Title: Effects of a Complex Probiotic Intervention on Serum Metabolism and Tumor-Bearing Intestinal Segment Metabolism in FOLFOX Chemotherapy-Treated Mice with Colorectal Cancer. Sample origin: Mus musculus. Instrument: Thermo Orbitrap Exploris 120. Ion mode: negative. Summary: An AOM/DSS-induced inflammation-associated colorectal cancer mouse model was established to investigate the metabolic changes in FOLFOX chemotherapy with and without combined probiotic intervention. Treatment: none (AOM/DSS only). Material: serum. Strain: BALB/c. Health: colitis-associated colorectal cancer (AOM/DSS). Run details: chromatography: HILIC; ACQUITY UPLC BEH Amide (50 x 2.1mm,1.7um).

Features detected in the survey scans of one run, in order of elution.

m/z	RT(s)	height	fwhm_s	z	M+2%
836.006	75	8.4e5	30	-	-
329.481	75	2.1e5	18	-	-
803.334	75	2.1e5	29	-	-
981.007	75	1.9e5	14	-	-
500.321	75	1.9e5	29	-	-
301.981	75	1.8e5	19	-	-
676.997	75	1.7e5	21	-	-
781.672	75	1.7e5	9	-	-
464.985	75	1.6e5	21	-	-
1017.675	75	1.5e5	27	-	-
303.979	75	1.5e5	17	-	-
407.988	75	1.4e5	14	-	-
607.658	75	1.4e5	12	-	-
1014.347	75	1.3e5	15	-	-
731.331	75	1.3e5	19	-	-
799.339	75	1.2e5	12	-	-
327.485	75	1.2e5	7	-	-
136.028	75	1.2e5	3	-	-
250.975	75	9.5e4	10	-	-
1048.684	76	2.9e5	29	-	-
784.334	76	2.8e5	30	-	-
834.675	76	2.6e5	23	-	-
125.946	76	2.3e5	30	-	-
1048.017	76	2.2e5	30	-	-
641.662	76	2.1e5	30	-	-
640.996	76	1.9e5	31	-	-
516.657	76	1.8e5	30	-	-
550.661	76	1.2e5	5	-	-
123.949	77	2.3e5	29	-	-
947.252	77	1.7e5	18	-	-
658.664	77	1.6e5	30	-	-
946.672	77	1.6e5	14	-	-
1019.006	77	1.5e5	9	-	-
982.337	77	1.3e5	29	-	-
764.670	77	1.3e5	15	-	-
639.665	77	1.2e5	11	-	-
460.991	77	1.1e5	9	-	-
874.997	77	1.1e5	5	3	-
426.987	77	1.0e5	8	-	-
871.342	77	2.4e5	30	-	-
293.054	77	2.2e5	5	-	-
462.988	77	2.2e5	26	-	-
1015.677	77	1.6e5	28	-	-
588.658	77	1.6e5	25	-	-
821.002	77	1.5e5	14	-	-
157.027	77	1.5e5	5	-	-
623.328	77	1.5e5	15	-	-
248.979	77	1.5e5	16	-	-
924.345	77	1.4e5	27	-	-
1030.351	77	1.2e5	10	-	-
624.660	77	1.1e5	9	-	-
604.329	77	1.0e5	8	-	-
1183.521	77	9.8e4	5	2	-
514.283	78	1.3e5	6	-	-
931.258	79	2.8e5	17	-	-
292.070	79	1.3e5	5	-	-
1011.010	79	1.2e5	7	-	-
1049.682	79	1.1e5	8	-	-
1131.518	79	9.0e4	7	-	-
189.066	79	2.0e5	4	-	-
261.087	79	1.6e5	3	-	-
1147.266	79	1.3e5	3	-	-
948.251	79	1.1e5	7	-	-
963.009	79	9.7e4	11	-	-
983.002	80	1.3e5	12	3	-
1033.679	81	3.7e5	29	-	-
1063.267	81	1.2e5	7	-	-
1094.014	81	1.1e5	4	-	-
1132.016	81	9.5e4	8	-	-
121.944	81	9.4e4	11	-	-
1035.676	81	2.1e5	30	-	-
1158.018	81	2.0e5	25	-	-
553.989	81	1.5e5	10	-	-
931.006	81	1.3e5	12	-	-
1117.766	81	1.2e5	13	2	-
1012.508	81	1.1e5	8	-	-
1014.260	82	1.3e5	6	-	-
732.996	82	1.2e5	5	-	-
500.986	82	1.0e5	3	-	-
978.013	83	3.2e5	29	-	-
1144.768	83	1.9e5	26	-	-
729.001	83	1.6e5	27	-	-
942.262	83	1.4e5	14	-	-
929.262	83	2.0e5	21	-	-
1092.265	83	1.7e5	25	-	-
678.328	83	1.5e5	25	-	-
1018.339	83	1.1e5	8	-	-
661.327	83	1.0e5	4	-	-
1183.023	83	9.1e4	6	-	-
1118.764	83	9.0e4	5	2	-
604.329	84	9.5e4	7	-	-
932.005	85	1.1e5	7	-	-
1010.015	85	9.8e4	7	-	-
208.934	85	7.5e4	5	-	-
837.005	85	5.6e5	30	2	-
786.499	85	1.5e5	17	-	-
809.535	85	1.5e5	11	-	-
313.237	85	1.4e5	8	-	-
1011.508	85	1.1e5	11	-	-
1078.763	85	1.1e5	10	-	-
906.753	85	8.7e4	7	-	-
944.258	86	3.2e5	29	-	-
932.755	86	2.6e5	19	-	-
605.660	86	1.9e5	23	-	-
889.508	86	1.3e5	15	-	-
873.666	86	1.2e5	17	-	-
622.663	86	1.0e5	6	-	-
211.001	86	9.0e4	8	-	-
943.510	87	7.7e5	29	-	-
942.012	87	4.4e5	29	-	-
231.045	87	3.0e5	10	-	-
1010.262	87	2.2e5	28	-	-
1013.260	87	1.9e5	25	-	-
820.336	87	1.5e5	13	-	-
1183.522	87	1.0e5	3	-	-
839.581	87	1.7e6	14	1	-
229.047	87	9.8e5	10	-	-
730.499	87	2.2e5	28	-	-
783.503	87	2.1e5	29	-	-
835.008	87	2.1e5	29	-	-
1076.517	87	2.0e5	27	-	-
915.512	87	1.9e5	27	-	-
1158.518	87	1.8e5	29	-	-
1170.270	87	1.6e5	26	-	-
496.295	87	1.6e5	8	-	-
781.671	87	1.5e5	7	-	-
1157.519	87	1.4e5	27	-	-
931.507	87	1.2e5	12	-	-
460.318	87	1.0e5	5	-	-
837.565	88	5.5e5	12	1	-
1049.350	88	3.6e5	30	-	-
945.256	88	3.2e5	29	-	-
930.759	88	3.0e5	29	-	-
917.009	88	3.0e5	15	-	-
904.756	88	2.1e5	27	-	-
1091.765	88	1.8e5	21	-	-
867.610	88	1.8e5	18	1	-
1186.517	88	1.8e5	17	2	-
782.504	88	1.4e5	26	-	-
865.595	88	1.2e5	9	-	-
498.291	88	9.7e4	7	-	-
942.511	89	4.5e5	29	-	-
126.987	89	3.3e5	20	-	-
1078.514	89	2.9e5	28	-	-
941.513	89	2.2e5	28	-	-
943.344	89	2.2e5	30	-	-
919.505	89	2.2e5	18	1	-
929.760	89	2.1e5	29	-	-
1051.678	89	1.9e5	30	-	-
1106.513	89	1.8e5	15	-	-
1009.762	89	1.6e5	27	-	-
838.252	89	1.3e5	29	-	-
819.004	89	1.3e5	20	-	-
1047.352	89	1.3e5	6	-	-
961.677	89	1.2e5	8	-	-
213.030	89	9.3e4	4	-	-
872.676	89	3.8e5	27	-	-
944.675	89	2.8e5	29	-	-
1065.761	89	2.6e5	9	1	-
1063.763	89	2.2e5	22	2	-
925.010	89	1.9e5	31	-	-
869.621	89	1.9e5	11	-	-
1053.509	89	1.8e5	17	-	-
893.001	89	1.7e5	7	-	-
837.258	89	1.4e5	25	2	-
163.039	89	1.2e5	10	-	-
977.347	90	2.7e5	23	-	-
1077.016	90	2.5e5	25	-	-
351.056	90	2.4e5	4	-	-
1010.760	90	2.3e5	27	-	-
196.047	90	2.2e5	5	-	-
1170.770	90	2.2e5	25	2	-
220.031	90	2.0e5	5	-	-
979.676	90	1.8e5	27	-	-
1037.009	90	1.7e5	31	-	-
125.994	90	1.6e5	25	-	-
1020.006	90	1.4e5	29	-	-
932.005	90	1.4e5	6	-	-
899.554	90	1.3e5	11	-	-
158.033	91	1.5e6	5	-	-
140.010	91	1.1e6	5	-	-
197.021	91	2.7e5	39	-	-
785.499	91	2.0e5	17	-	-
1003.670	91	1.9e5	3	-	-
891.006	91	1.9e5	28	-	-
1107.511	91	1.8e5	16	-	-
889.509	91	1.5e5	10	-	-
1143.767	91	1.4e5	18	2	-
930.510	91	1.3e5	7	2	-
1131.515	91	1.2e5	9	2	-
818.338	91	1.1e5	14	-	-
311.222	91	1.6e6	8	1	-
1033.014	91	3.3e5	29	-	-
1005.685	91	3.3e5	5	1	45
948.003	91	3.1e5	29	-	-
730.999	91	2.8e5	29	-	-
943.260	91	2.0e5	29	-	-
1090.766	91	1.8e5	24	2	-
1159.515	91	1.8e5	29	-	-
1145.766	91	1.8e5	22	1	-
